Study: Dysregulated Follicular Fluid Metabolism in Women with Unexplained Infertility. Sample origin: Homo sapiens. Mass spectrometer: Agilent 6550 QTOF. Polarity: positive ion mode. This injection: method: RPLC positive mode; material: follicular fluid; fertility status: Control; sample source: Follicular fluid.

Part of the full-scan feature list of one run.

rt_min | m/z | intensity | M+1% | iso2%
19.81 | 360.8657 | 4.1e2 | - | -
19.81 | 149.9969 | 3.7e2 | - | -
19.81 | 160.0029 | 3.6e2 | - | -
19.81 | 145.9974 | 3.2e2 | - | -
19.81 | 314.7709 | 3.1e2 | - | -
19.81 | 370.8759 | 2.9e2 | - | -
19.81 | 510.8326 | 2.8e2 | - | -
19.82 | 136.0381 | 8.2e2 | - | -
19.82 | 157.9712 | 4.9e2 | - | -
19.82 | 136.9629 | 4.8e2 | - | -
19.82 | 101.0580 | 4.8e2 | - | -
19.82 | 238.0999 | 4.4e2 | - | -
19.82 | 243.1032 | 4.0e2 | - | -
19.82 | 212.0655 | 2.8e2 | - | -
19.86 | 301.9621 | 5.0e2 | - | -
19.86 | 183.9108 | 4.3e2 | - | -
19.86 | 214.0775 | 3.6e2 | - | -
19.86 | 102.0120 | 2.8e2 | - | -
19.86 | 285.0542 | 2.5e2 | - | -
19.88 | 189.0176 | 1.1e3 | - | -
19.88 | 165.0545 | 9.5e2 | - | -
19.88 | 128.9487 | 6.0e2 | - | -
19.88 | 231.0496 | 5.3e2 | - | -
19.88 | 207.0592 | 4.2e2 | - | -
19.88 | 312.7705 | 3.5e2 | - | -
19.88 | 126.0913 | 3.4e2 | - | -
19.92 | 126.0543 | 1.0e3 | - | -
19.92 | 203.0473 | 7.4e2 | - | -
19.92 | 235.0713 | 6.5e2 | - | -
19.92 | 259.1113 | 5.0e2 | - | -
19.92 | 167.0678 | 4.9e2 | - | -
19.92 | 140.9861 | 4.3e2 | - | -
19.92 | 286.9307 | 4.2e2 | - | -
19.92 | 116.9707 | 3.8e2 | - | -
19.92 | 219.0230 | 3.8e2 | - | -
19.92 | 198.1198 | 3.4e2 | - | -
19.92 | 282.0807 | 3.2e2 | - | -
19.98 | 216.0616 | 4.4e2 | - | -
19.98 | 134.0786 | 3.8e2 | - | -
19.98 | 248.0304 | 3.3e2 | - | -
